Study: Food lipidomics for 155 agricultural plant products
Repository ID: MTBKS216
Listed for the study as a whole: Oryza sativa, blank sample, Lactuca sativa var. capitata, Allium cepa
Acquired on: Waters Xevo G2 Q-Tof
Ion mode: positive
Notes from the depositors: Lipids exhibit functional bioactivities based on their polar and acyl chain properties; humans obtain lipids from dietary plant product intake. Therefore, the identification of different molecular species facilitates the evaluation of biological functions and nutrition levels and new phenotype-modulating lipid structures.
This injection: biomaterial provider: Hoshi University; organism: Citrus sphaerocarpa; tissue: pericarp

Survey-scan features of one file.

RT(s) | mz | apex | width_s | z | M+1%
576 | 861.8280 | 3.1e2 | 2 | - | -
576 | 956.8725 | 6.8e2 | 2 | - | -
576 | 338.3368 | 5.9e2 | 2 | - | -
576 | 129.1029 | 5.4e2 | 2 | - | -
576 | 397.3891 | 3.7e2 | 2 | - | -
576 | 450.3530 | 4.1e2 | 2 | - | -
577 | 546.5175 | 9.7e2 | 2 | - | -
577 | 147.9323 | 8.9e2 | 9 | - | -
577 | 709.6680 | 5.1e2 | 2 | - | -
577 | 690.5107 | 4.2e2 | 1 | - | -
577 | 171.1535 | 4.0e2 | 2 | - | -
577 | 957.8644 | 1.1e3 | 4 | - | -
577 | 850.7727 | 7.8e2 | 1 | - | -
577 | 111.0913 | 7.2e2 | 4 | - | -
577 | 205.0718 | 3.4e2 | 2 | - | -
577 | 427.3752 | 3.2e2 | 4 | - | -
578 | 956.8620 | 1.1e3 | 4 | - | -
578 | 190.9574 | 1.0e3 | 4 | - | -
578 | 437.4100 | 5.5e2 | 3 | - | -
578 | 931.8553 | 3.1e2 | 1 | 1 | 58
578 | 734.6859 | 6.3e2 | 3 | - | -
578 | 397.3694 | 6.2e2 | 3 | - | -
578 | 423.3953 | 5.5e2 | 2 | - | -
578 | 1006.8913 | 1.1e3 | 5 | 1 | 51
579 | 139.1268 | 4.5e2 | 2 | - | -
579 | 301.2167 | 4.0e2 | 2 | - | -
579 | 709.6557 | 3.2e2 | 2 | - | -
579 | 939.8540 | 4.4e2 | 2 | - | -
579 | 1034.9127 | 3.2e2 | 2 | - | -
579 | 871.5739 | 3.6e2 | 2 | - | -
579 | 125.1070 | 3.3e2 | 1 | - | -
580 | 129.1067 | 3.2e2 | 2 | - | -
580 | 169.1308 | 6.3e2 | 2 | - | -
580 | 188.9588 | 6.0e2 | 1 | - | -
580 | 427.3742 | 4.2e2 | 2 | - | -
580 | 1020.9111 | 3.3e2 | 2 | - | -
580 | 696.6532 | 4.7e2 | 2 | - | -
580 | 690.5088 | 4.0e2 | 5 | - | -
580 | 158.1555 | 3.9e2 | 2 | - | -
580 | 956.8392 | 3.1e2 | 3 | - | -
581 | 918.8500 | 5.0e2 | 3 | 1 | 63
581 | 708.6539 | 7.1e2 | 2 | - | -
581 | 397.3811 | 5.9e2 | 3 | - | -
581 | 151.1130 | 4.2e2 | 2 | - | -
581 | 183.1451 | 4.2e2 | 3 | - | -
581 | 880.8188 | 6.8e2 | 1 | - | -
581 | 383.3621 | 6.1e2 | 2 | - | -
581 | 392.2918 | 4.8e2 | 3 | - | -
581 | 956.8815 | 4.2e2 | 2 | - | -
582 | 918.8265 | 3.8e2 | 3 | - | -
582 | 139.1222 | 3.6e2 | 3 | - | -
582 | 409.3760 | 9.0e2 | 3 | - | -
582 | 938.8408 | 3.4e2 | 2 | - | -
582 | 125.1060 | 5.3e2 | 2 | - | -
582 | 714.5051 | 3.6e2 | 2 | - | -
582 | 207.1516 | 3.5e2 | 1 | - | -
582 | 714.7070 | 3.2e2 | 2 | - | -
582 | 171.1490 | 4.4e2 | 3 | - | -
582 | 878.8004 | 3.3e2 | 1 | - | -
582 | 922.8721 | 3.2e2 | 3 | - | -
583 | 708.6673 | 4.9e2 | 3 | - | -
583 | 881.8144 | 4.2e2 | 3 | - | -
583 | 1020.8651 | 6.8e2 | 4 | - | -
583 | 1021.9045 | 5.9e2 | 1 | - | -
583 | 919.8638 | 4.5e2 | 2 | - | -
583 | 215.0165 | 3.9e2 | 1 | - | -
583 | 1061.9119 | 3.5e2 | 2 | - | -
583 | 766.7341 | 6.4e2 | 2 | - | -
583 | 427.3814 | 4.0e2 | 3 | - | -
584 | 907.8346 | 3.9e2 | 2 | - | -
584 | 690.4917 | 3.5e2 | 2 | - | -
584 | 129.0966 | 3.4e2 | 2 | - | -
584 | 921.8394 | 3.1e2 | 2 | - | -
585 | 1021.8729 | 6.0e2 | 2 | - | -
585 | 881.8447 | 4.7e2 | 3 | - | -
585 | 142.1224 | 3.5e2 | 2 | - | -
585 | 301.2105 | 4.1e2 | 5 | - | -
585 | 880.8283 | 7.2e2 | 4 | - | -
585 | 151.1251 | 4.9e2 | 5 | - | -
585 | 183.1497 | 4.7e2 | 17 | - | -
585 | 714.7178 | 3.9e2 | 2 | - | -
586 | 217.1913 | 6.4e2 | 1 | - | -
586 | 906.8366 | 4.0e2 | 2 | - | -
586 | 1062.9053 | 3.8e2 | 2 | - | -
586 | 1020.8421 | 5.2e2 | 3 | - | -
586 | 450.3599 | 3.3e2 | 2 | - | -
586 | 409.3875 | 9.4e2 | 5 | - | -
586 | 155.1175 | 3.3e2 | 7 | - | -
586 | 338.3426 | 3.1e2 | 5 | - | -
586 | 128.1080 | 4.7e2 | 3 | - | -
586 | 392.2868 | 4.1e2 | 5 | - | -
586 | 944.8431 | 4.0e2 | 2 | - | -
586 | 880.8417 | 3.8e2 | 1 | - | -
587 | 169.1338 | 1.1e3 | 9 | - | -
587 | 982.8695 | 1.1e3 | 2 | 1 | 64
587 | 545.5125 | 9.3e2 | 2 | - | -
587 | 188.9578 | 6.4e2 | 4 | - | -
587 | 1024.9364 | 4.3e2 | 2 | - | -
587 | 545.5053 | 9.1e2 | 5 | - | -
587 | 111.0932 | 6.1e2 | 14 | - | -
587 | 1020.8821 | 5.2e2 | 4 | - | -
587 | 410.3904 | 4.4e2 | 2 | - | -
588 | 907.8648 | 4.3e2 | 3 | - | -
588 | 171.1361 | 4.1e2 | 1 | - | -
588 | 763.7000 | 3.8e2 | 2 | - | -
588 | 149.9308 | 1.1e3 | 4 | - | -
588 | 409.3824 | 9.5e2 | 2 | - | -
588 | 149.0244 | 9.2e2 | 8 | - | -
589 | 635.5762 | 4.2e2 | 2 | - | -
589 | 1023.9120 | 3.2e2 | 3 | 1 | 84
589 | 424.3996 | 1.1e3 | 4 | - | -
589 | 169.1358 | 7.6e2 | 1 | - | -
589 | 139.1222 | 4.6e2 | 3 | - | -
589 | 983.8821 | 7.6e2 | 2 | - | -
589 | 906.8433 | 4.7e2 | 4 | - | -
589 | 690.5171 | 4.0e2 | 3 | - | -
589 | 838.7769 | 3.0e2 | 3 | - | -
590 | 129.1023 | 4.6e2 | 5 | - | -
590 | 149.9372 | 4.6e2 | 2 | - | -
590 | 279.1550 | 4.0e2 | 3 | - | -
590 | 722.6722 | 4.9e2 | 4 | - | -
590 | 371.3099 | 5.0e2 | 2 | - | -
591 | 944.8562 | 4.4e2 | 2 | - | -
591 | 125.1101 | 3.6e2 | 4 | - | -
591 | 398.3918 | 3.6e2 | 2 | - | -
591 | 167.0340 | 4.5e2 | 4 | - | -
591 | 427.3738 | 3.2e2 | 2 | - | -
591 | 190.9565 | 7.8e2 | 5 | - | -
591 | 872.5653 | 4.1e2 | 2 | - | -
592 | 696.6567 | 9.7e2 | 3 | - | -
593 | 169.1338 | 1.2e3 | 10 | - | -
593 | 423.4065 | 8.9e2 | 2 | - | -
593 | 970.8718 | 7.0e2 | 7 | - | -
593 | 398.3863 | 6.0e2 | 3 | - | -
593 | 871.5653 | 4.4e2 | 3 | - | -
593 | 953.8621 | 3.8e2 | 2 | - | -
593 | 279.1617 | 3.8e2 | 1 | - | -
593 | 944.8717 | 3.1e2 | 2 | - | -
593 | 391.2876 | 1.3e3 | 3 | 1 | 31
593 | 994.8839 | 6.7e2 | 4 | - | -
593 | 936.8501 | 5.8e2 | 2 | - | -
593 | 129.1037 | 3.6e2 | 4 | - | -
593 | 934.8654 | 3.5e2 | 5 | - | -
593 | 137.1092 | 3.1e2 | 3 | - | -
593 | 149.0214 | 7.5e2 | 3 | - | -
593 | 971.8767 | 5.7e2 | 3 | - | -
593 | 171.1495 | 5.2e2 | 8 | - | -
593 | 139.1239 | 4.5e2 | 3 | - | -
593 | 738.6987 | 3.7e2 | 4 | - | -
593 | 409.3808 | 3.3e2 | 2 | - | -
594 | 696.6491 | 4.7e2 | 4 | - | -
594 | 952.8563 | 8.2e2 | 3 | - | -
594 | 1349.2953 | 3.8e2 | 2 | - | -
594 | 952.8711 | 9.5e2 | 7 | - | -
594 | 241.2032 | 6.3e2 | 2 | - | -
594 | 906.8375 | 3.3e2 | 2 | - | -
594 | 936.8672 | 6.3e2 | 2 | - | -
594 | 937.8567 | 5.1e2 | 4 | - | -
594 | 190.9608 | 4.4e2 | 4 | - | -
594 | 690.4929 | 3.3e2 | 1 | - | -
595 | 993.8867 | 6.5e2 | 4 | - | -
595 | 151.1227 | 4.7e2 | 4 | - | -
595 | 933.8628 | 5.8e2 | 5 | - | -
595 | 697.6657 | 3.2e2 | 6 | - | -
595 | 215.0195 | 3.4e2 | 2 | - | -
596 | 338.3379 | 3.0e2 | 3 | - | -
596 | 935.8428 | 1.2e3 | 5 | - | -
596 | 147.9313 | 8.5e2 | 10 | - | -
596 | 994.9017 | 7.8e2 | 4 | 1 | 53
596 | 188.9581 | 7.6e2 | 9 | - | -
596 | 988.8936 | 6.9e2 | 1 | - | -
596 | 155.1090 | 4.6e2 | 2 | - | -
596 | 111.0868 | 3.2e2 | 3 | - | -
596 | 137.1058 | 3.4e2 | 2 | - | -
597 | 171.1478 | 4.8e2 | 1 | - | -
597 | 301.2156 | 3.7e2 | 2 | - | -
597 | 167.0351 | 6.2e2 | 3 | - | -
597 | 958.8837 | 4.3e2 | 4 | - | -
597 | 1440.4255 | 4.0e2 | 1 | - | -
597 | 959.8691 | 3.8e2 | 2 | - | -
597 | 1000.9065 | 3.6e2 | 2 | - | -
598 | 953.8619 | 7.5e2 | 3 | - | -
598 | 338.3453 | 3.7e2 | 3 | - | -
598 | 714.4957 | 3.5e2 | 3 | - | -
598 | 932.8443 | 5.7e2 | 2 | - | -
598 | 155.1169 | 4.0e2 | 7 | - | -
598 | 996.9023 | 3.2e2 | 2 | - | -
599 | 1030.9341 | 5.9e2 | 1 | - | -
599 | 111.0923 | 7.0e2 | 10 | - | -
599 | 994.9109 | 5.9e2 | 4 | - | -
599 | 958.8601 | 3.7e2 | 3 | - | -
599 | 895.8488 | 3.2e2 | 2 | - | -
599 | 199.1657 | 3.1e2 | 1 | - | -
599 | 207.1627 | 6.1e2 | 3 | - | -
599 | 959.8812 | 3.8e2 | 2 | - | -
599 | 151.1256 | 3.5e2 | 4 | - | -
599 | 988.8913 | 4.4e2 | 1 | - | -
600 | 169.1318 | 7.7e2 | 2 | - | -
600 | 128.1105 | 4.1e2 | 1 | - | -
600 | 338.3409 | 4.1e2 | 3 | - | -
